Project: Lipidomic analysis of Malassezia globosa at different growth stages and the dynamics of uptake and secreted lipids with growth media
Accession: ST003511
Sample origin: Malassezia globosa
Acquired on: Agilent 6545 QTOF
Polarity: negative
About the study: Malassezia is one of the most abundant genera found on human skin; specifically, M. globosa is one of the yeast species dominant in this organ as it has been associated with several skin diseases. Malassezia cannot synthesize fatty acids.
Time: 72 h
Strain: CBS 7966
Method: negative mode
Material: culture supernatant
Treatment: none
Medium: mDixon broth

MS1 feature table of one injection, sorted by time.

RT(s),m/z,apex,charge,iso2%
942,335.013,1.2e3,-,-
942,109.041,1.3e3,-,-
942,247.026,1.2e3,-,-
943,202.002,1.0e3,-,-
944,132.013,2.3e3,-,-
944,474.311,1.1e3,-,-
944,129.004,9.5e2,-,-
945,1153.265,1.7e3,-,-
946,161.004,1.3e3,-,-
946,1154.266,1.5e3,1,69
948,116.026,9.8e2,-,-
949,462.314,9.7e2,-,-
950,461.330,1.0e3,-,-
950,220.028,1.1e3,-,-
950,221.024,9.7e2,-,-
951,219.029,1.3e3,-,-
952,658.398,1.2e3,-,-
952,231.012,1.2e3,-,-
952,219.011,9.9e2,-,-
952,104.021,9.6e2,-,-
953,657.395,2.1e3,-,-
953,261.041,1.1e3,-,-
953,233.029,9.6e2,-,-
953,1107.277,1.1e3,1,91
953,415.323,1.1e3,-,-
953,217.035,9.3e2,-,-
954,201.055,1.2e3,-,-
955,339.328,1.1e3,-,-
955,218.053,1.3e3,-,-
955,102.005,9.9e2,-,-
956,185.010,1.2e3,-,-
956,172.830,1.2e3,-,-
957,265.148,1.2e3,-,-
957,118.997,9.8e2,-,-
957,132.868,1.6e3,-,-
957,560.332,1.1e3,-,-
958,557.369,1.0e3,-,-
960,459.312,9.8e2,-,-
960,247.025,1.4e3,-,-
961,246.066,1.3e3,-,-
961,533.318,9.8e2,-,-
961,129.021,1.9e3,-,-
961,219.049,1.6e3,-,-
963,189.023,1.0e3,-,-
964,123.902,1.5e3,-,-
966,177.017,1.2e3,-,-
966,146.012,1.9e3,-,-
966,609.560,1.0e3,-,-
967,462.312,1.1e3,-,-
967,170.833,1.4e3,-,-
967,202.998,9.9e2,-,-
967,217.034,9.4e2,-,-
968,186.956,1.4e3,-,-
968,160.009,1.3e3,-,-
968,461.331,1.0e3,-,-
969,129.003,1.3e3,-,-
970,159.024,9.7e2,-,-
971,248.025,1.8e3,-,-
971,219.027,1.2e3,-,-
972,230.014,1.1e3,-,-
972,639.538,1.1e3,-,-
972,189.024,1.1e3,-,-
972,502.324,1.0e3,-,-
973,490.320,1.0e3,-,-
973,247.062,1.6e3,-,-
973,206.015,1.2e3,-,-
974,165.042,9.5e2,-,-
974,533.314,9.6e2,-,-
974,461.332,9.7e2,-,-
975,105.017,1.7e3,-,-
975,255.234,1.1e3,-,-
975,429.285,1.0e3,-,-
976,218.014,9.9e2,-,-
976,109.041,1.1e3,-,-
977,429.304,1.4e3,-,-
978,182.988,1.3e3,-,-
979,245.030,9.6e2,-,-
979,233.030,9.5e2,-,-
979,246.026,1.7e3,-,-
979,177.002,1.2e3,-,-
979,123.902,1.1e3,-,-
980,558.333,1.2e3,-,-
980,503.322,9.8e2,-,-
981,218.032,1.6e3,-,-
981,116.026,1.2e3,-,-
981,500.326,9.3e2,-,-
982,490.317,9.4e2,-,-
982,161.005,1.1e3,-,-
982,125.900,9.7e2,-,-
983,231.012,1.0e3,-,-
983,176.005,1.3e3,-,-
984,175.021,1.6e3,-,-
984,162.008,1.4e3,-,-
985,147.009,2.4e3,-,-
986,501.307,1.3e3,-,-
988,149.004,1.4e3,-,-
988,416.326,1.0e3,-,-
988,220.027,1.5e3,-,-
988,160.010,1.0e3,-,-
989,128.999,1.5e3,-,-
990,175.874,1.1e3,-,-
990,337.206,1.4e3,-,-
990,128.002,1.2e3,-,-
990,730.622,1.0e3,-,-
990,245.028,9.7e2,-,-
990,219.011,9.4e2,-,-
990,1175.778,1.3e3,-,-
990,231.013,1.2e3,-,-
990,490.312,9.8e2,-,-
991,445.319,1.2e3,1,56
991,500.311,1.0e3,-,-
991,418.325,1.0e3,-,-
991,530.468,2.3e3,1,-
991,219.029,1.7e3,-,-
991,1027.868,1.1e3,-,-
991,429.285,9.7e2,-,-
991,186.007,2.2e3,-,-
991,490.321,1.2e3,1,-
991,246.027,1.1e3,-,-
991,257.937,9.9e2,-,-
992,729.618,1.8e3,-,-
992,232.013,2.5e3,-,-
992,142.925,1.4e3,-,-
992,415.321,1.2e3,-,-
993,530.321,2.5e3,-,-
993,189.022,9.5e2,-,-
993,565.381,9.3e2,-,-
994,156.014,2.0e3,-,-
994,474.313,9.5e2,-,-
994,245.029,1.0e3,-,-
994,217.013,1.0e3,-,-
995,158.975,1.1e3,-,-
996,218.015,1.0e3,-,-
996,235.023,1.5e3,-,-
996,262.039,1.1e3,-,-
997,607.460,1.1e3,-,-
997,503.322,1.0e3,-,-
998,190.019,1.9e3,-,-
998,560.331,9.8e2,-,-
999,728.504,1.3e3,1,-
999,118.997,1.2e3,-,-
999,505.318,9.8e2,-,-
999,657.516,1.7e3,-,-
1000,726.505,1.7e3,-,-
1000,239.060,2.2e3,-,-
1001,658.518,9.2e2,-,-
1001,177.016,1.5e3,-,-
1001,461.329,1.2e3,-,-
1001,1315.301,1.1e3,-,-
1001,165.041,1.9e3,-,-
1001,1317.301,1.2e3,1,60
1002,265.149,1.4e3,-,-
1002,223.029,1.3e3,-,-
1002,313.080,1.8e3,-,-
1002,1316.302,1.3e3,-,-
1002,128.001,1.2e3,-,-
1002,246.026,1.2e3,-,-
1004,501.306,1.0e3,-,-
1004,116.025,1.0e3,-,-
1005,160.009,1.1e3,-,-
1005,490.319,1.0e3,-,-
1005,112.007,1.4e3,-,-
1006,168.836,1.1e3,-,-
1006,159.022,9.8e2,-,-
1006,109.041,9.6e2,-,-
1008,200.059,9.3e2,-,-
1008,174.024,1.6e3,-,-
1008,249.004,9.3e2,-,-
1009,218.928,2.1e3,-,-
1010,186.956,1.1e3,-,-
1010,381.233,9.3e2,-,-
1010,128.999,1.5e3,-,-
1010,201.056,9.7e2,-,-
1010,502.325,1.1e3,-,-
1011,247.061,1.4e3,-,-
1011,134.894,1.4e3,-,-
1012,118.001,9.5e2,-,-
1012,1228.286,1.5e3,1,67
1012,148.008,1.3e3,-,-
1013,233.029,9.9e2,-,-
1013,1227.284,1.3e3,-,-
1013,149.004,2.1e3,-,-
1013,415.321,1.2e3,-,-
1014,429.304,1.6e3,-,-
1016,220.027,1.3e3,-,-
1016,558.332,1.5e3,-,-
1016,119.025,9.7e2,-,-
1017,232.011,1.7e3,-,-
1017,255.233,1.1e3,-,-
1018,221.024,1.0e3,-,-
1019,247.024,1.2e3,-,-
1019,102.005,1.3e3,-,-
1019,218.053,9.5e2,-,-
1019,216.016,1.0e3,-,-
1020,145.049,1.2e3,-,-
1020,533.318,9.7e2,-,-
1021,159.022,1.3e3,-,-
1021,561.328,1.0e3,-,-
1021,129.000,1.8e3,-,-
1021,175.021,1.5e3,-,-
1022,474.313,1.3e3,-,-
1023,504.320,1.2e3,-,-
1024,200.059,1.1e3,-,-
1025,145.897,9.5e2,-,-
1025,557.370,1.2e3,-,-
1026,430.307,1.1e3,-,-
1026,339.328,1.2e3,-,-
1026,490.319,1.0e3,-,-
1027,527.450,1.2e3,1,-
1027,170.833,1.5e3,-,-
1027,284.269,1.2e3,-,-
1028,160.009,1.1e3,-,-
1028,173.010,1.0e3,-,-
1028,116.026,1.0e3,-,-
1028,174.024,1.3e3,-,-
1029,223.029,1.3e3,-,-
1029,247.024,1.1e3,-,-
1029,189.022,1.1e3,-,-
1030,473.312,1.6e3,-,-
1030,557.335,1.1e3,-,-
1030,132.868,1.1e3,-,-
1030,490.313,9.7e2,-,-
1031,429.285,1.2e3,-,-
1032,128.001,1.3e3,-,-
1032,139.007,1.7e3,-,-
1033,982.989,2.3e3,-,-
1033,532.316,1.0e3,-,-
1034,505.319,9.9e2,-,-
1035,461.329,1.1e3,-,-
1036,529.465,1.0e3,-,-
1036,129.004,1.3e3,-,-
1037,161.005,1.4e3,-,-
1037,217.035,1.1e3,-,-
1037,116.928,1.6e3,-,-
1037,233.030,9.2e2,-,-
1038,176.005,1.0e3,-,-
1038,206.015,1.5e3,-,-
1039,474.312,9.8e2,-,-
1039,557.370,9.8e2,-,-
1040,247.027,1.2e3,-,-
1040,162.007,1.2e3,-,-
1040,502.324,1.1e3,-,-
1040,501.308,1.0e3,-,-
1040,490.320,1.2e3,-,-
1041,501.321,9.6e2,-,-
1041,207.011,1.5e3,-,-
1041,461.331,1.3e3,-,-
1042,503.322,1.2e3,-,-
1042,104.001,1.4e3,-,-
1042,175.874,1.3e3,-,-
1043,248.969,9.9e2,-,-
1044,220.027,1.1e3,-,-
1044,529.323,1.1e3,-,-
1044,257.937,1.1e3,-,-
1045,335.013,1.6e3,-,-
1045,219.029,1.2e3,-,-
1045,123.902,1.0e3,-,-
1046,246.026,1.2e3,-,-
1047,193.011,1.5e3,-,-
1048,429.304,1.9e3,-,-
1048,490.316,9.3e2,-,-
1048,105.017,1.3e3,-,-
1049,247.062,1.7e3,-,-
1049,461.330,1.0e3,-,-
1049,533.320,1.2e3,-,-
1049,129.005,9.4e2,-,-
1049,176.020,1.0e3,-,-
1050,246.065,1.4e3,-,-
1051,513.329,1.9e3,-,-
1051,247.025,1.2e3,-,-
1051,501.313,9.6e2,-,-
1052,182.988,1.1e3,-,-
1053,132.013,2.0e3,-,-
1053,475.308,1.0e3,-,-
1053,149.004,1.5e3,-,-
1054,202.999,9.5e2,-,-
1054,128.999,1.5e3,-,-
1054,231.014,1.4e3,-,-
1055,201.022,1.8e3,-,-
1055,746.621,9.8e2,-,-
1055,116.026,9.6e2,-,-
1056,415.323,1.4e3,-,-
1056,173.009,1.3e3,-,-
1056,276.019,9.3e2,-,-
1056,223.029,1.3e3,-,-
1056,160.010,1.1e3,-,-
1056,219.012,1.0e3,-,-
1057,461.331,9.7e2,-,-
1057,165.041,2.4e3,-,-
1057,313.079,1.2e3,-,-
1057,176.005,1.0e3,-,-
1057,1389.318,9.9e2,1,-
1057,145.016,9.7e2,-,-
1058,239.060,1.8e3,-,-
1058,148.008,1.5e3,-,-
1059,490.321,1.1e3,-,-
1059,177.002,1.4e3,-,-
1059,500.309,1.1e3,-,-
1060,104.001,1.2e3,-,-
1060,142.925,1.2e3,-,-
1060,247.026,1.1e3,-,-
1060,109.041,1.0e3,-,-
1060,637.590,9.3e2,-,-
1060,457.300,1.0e3,-,-
1060,461.331,1.0e3,-,-
1061,163.003,1.3e3,-,-
1062,458.317,1.0e3,-,-
1064,565.381,1.1e3,-,-
1065,730.621,1.3e3,1,-
1065,217.014,1.0e3,-,-
1065,161.005,1.3e3,-,-
1065,185.010,1.1e3,-,-
1066,445.318,1.6e3,-,-
1066,415.321,1.3e3,-,-
1067,472.317,1.3e3,-,-
1067,452.296,1.2e3,-,-
1068,156.013,1.7e3,-,-
1068,246.026,1.1e3,-,-
1068,218.033,1.0e3,-,-
1068,1176.774,9.4e2,-,-
1069,116.928,2.0e3,-,-
1069,118.997,1.3e3,-,-
1069,309.175,9.6e2,-,-
1069,246.065,1.0e3,-,-
1070,216.016,9.7e2,-,-
1071,416.326,1.3e3,-,-
1071,220.028,9.6e2,-,-
1072,134.894,1.1e3,-,-
1073,1301.302,1.1e3,-,-
1073,176.020,1.0e3,-,-
1073,109.041,9.9e2,-,-
1073,607.461,9.5e2,-,-
1073,326.189,1.2e3,-,-
1073,116.025,1.1e3,-,-
1074,1302.304,1.2e3,1,104
1075,444.322,9.9e2,-,-
1075,102.005,1.2e3,-,-
1075,177.017,9.3e2,-,-
1076,462.313,1.5e3,-,-
1076,255.234,9.3e2,-,-
1076,461.330,1.3e3,-,-
1076,1271.255,1.1e3,-,-
1076,443.320,1.1e3,-,-
1076,1176.782,1.1e3,1,-
1077,490.318,1.2e3,-,-
1077,182.989,1.1e3,-,-
1077,177.001,9.7e2,-,-
1077,1272.256,1.2e3,1,56
1078,139.007,1.7e3,-,-
1080,128.001,1.3e3,-,-
1080,176.006,1.1e3,-,-
1080,132.868,1.2e3,-,-
1080,429.284,1.1e3,-,-
1081,247.025,1.2e3,-,-
1081,173.009,1.0e3,-,-
1081,501.322,1.0e3,-,-
1081,207.010,1.3e3,-,-
1082,189.022,1.0e3,-,-
1082,192.015,1.3e3,-,-
1082,148.008,1.2e3,-,-
1083,665.554,9.6e2,-,-
1084,193.012,1.3e3,-,-
1084,132.013,1.7e3,-,-
1084,219.029,1.1e3,-,-
1085,257.936,1.0e3,-,-
1085,201.056,9.9e2,-,-
1086,461.330,1.0e3,-,-
1086,172.830,1.2e3,-,-
1087,684.549,1.4e3,-,-
1087,220.027,1.1e3,-,-
1087,104.997,2.3e3,-,-
1088,247.024,1.0e3,-,-
1088,116.025,9.8e2,-,-
1088,783.546,1.4e3,1,43
1089,161.004,9.7e2,-,-
1090,234.026,1.6e3,-,-
1090,335.012,1.4e3,-,-
1090,782.549,1.1e3,-,-
1090,757.540,9.9e2,-,-
1090,206.015,1.3e3,-,-
1091,175.873,1.1e3,-,-
1091,453.292,9.9e2,-,-
1091,193.012,1.0e3,-,-
1092,112.006,1.3e3,-,-
1092,501.325,1.1e3,-,-
1093,262.038,9.8e2,-,-
1093,559.328,1.7e3,-,-
1093,193.011,1.2e3,-,-
1094,162.007,9.7e2,-,-
1094,218.928,1.9e3,-,-
1094,134.895,1.2e3,-,-
1094,504.321,1.0e3,-,-
1095,513.329,1.5e3,-,-
1095,517.321,2.2e3,-,-
1096,192.014,1.2e3,-,-
1096,263.035,9.4e2,-,-
1097,460.333,1.0e3,-,-
1097,154.984,9.3e2,-,-
1097,284.268,1.4e3,-,-
1098,1012.878,1.6e3,-,-
